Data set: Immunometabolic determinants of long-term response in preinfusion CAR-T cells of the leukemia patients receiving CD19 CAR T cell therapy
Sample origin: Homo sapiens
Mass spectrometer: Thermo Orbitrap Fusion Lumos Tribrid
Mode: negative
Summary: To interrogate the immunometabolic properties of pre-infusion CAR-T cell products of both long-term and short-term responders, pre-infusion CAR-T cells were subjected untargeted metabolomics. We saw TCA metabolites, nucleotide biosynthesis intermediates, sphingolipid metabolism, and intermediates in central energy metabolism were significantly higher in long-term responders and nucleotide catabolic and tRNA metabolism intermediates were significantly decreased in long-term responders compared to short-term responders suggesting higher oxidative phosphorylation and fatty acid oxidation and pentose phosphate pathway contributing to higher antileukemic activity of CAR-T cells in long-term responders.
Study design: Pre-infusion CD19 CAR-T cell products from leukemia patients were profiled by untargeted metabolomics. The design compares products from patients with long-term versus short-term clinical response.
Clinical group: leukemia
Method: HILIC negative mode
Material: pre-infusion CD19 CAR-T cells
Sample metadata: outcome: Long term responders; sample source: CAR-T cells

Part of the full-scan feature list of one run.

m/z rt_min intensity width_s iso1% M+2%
243.9169 1.56 3.2e4 33 - -
179.0543 1.56 5.1e4 35 - -
143.9914 1.57 1.0e5 54 - -
194.9060 1.58 2.1e5 5 - -
372.9719 1.58 4.6e4 47 - -
195.9063 1.58 2.7e4 36 - -
272.8832 1.58 2.5e4 15 - -
202.0880 1.59 2.4e5 5 - -
112.9891 1.59 1.5e5 5 - -
158.9454 1.59 5.6e4 3 - -
85.0066 1.59 3.8e4 12 - -
129.0194 1.60 2.0e5 51 10 -
112.9896 1.60 1.6e5 7 - -
288.0090 1.60 8.7e4 10 - -
131.0350 1.60 4.6e4 10 - -
85.0059 1.60 3.6e4 9 - -
123.9021 1.61 2.1e5 7 - -
133.9918 1.61 2.0e5 9 - -
158.9426 1.61 3.9e4 5 - -
85.0295 1.62 6.9e4 183 - -
116.0099 1.63 9.3e4 7 - -
121.0295 1.64 2.5e5 7 - -
297.1343 1.64 6.5e4 27 - -
202.0448 1.64 5.9e4 7 - -
178.2930 1.64 3.3e4 7 - -
228.1603 1.64 1.4e5 185 - -
94.0047 1.64 3.3e4 101 - -
202.0362 1.65 3.1e4 5 - -
88.0150 1.69 4.9e4 11 - -
123.9021 1.70 2.4e5 6 - -
156.9446 1.70 2.0e5 119 - -
125.9000 1.70 1.2e5 67 - -
149.9447 1.70 4.5e4 113 - -
227.1649 1.71 2.6e4 29 - -
202.0995 1.72 1.4e5 7 - -
112.9897 1.72 1.3e5 10 - -
173.1183 1.72 4.2e4 47 - -
112.9899 1.73 1.1e5 6 - -
101.0244 1.74 2.1e5 34 - -
113.9895 1.74 1.8e5 4 - -
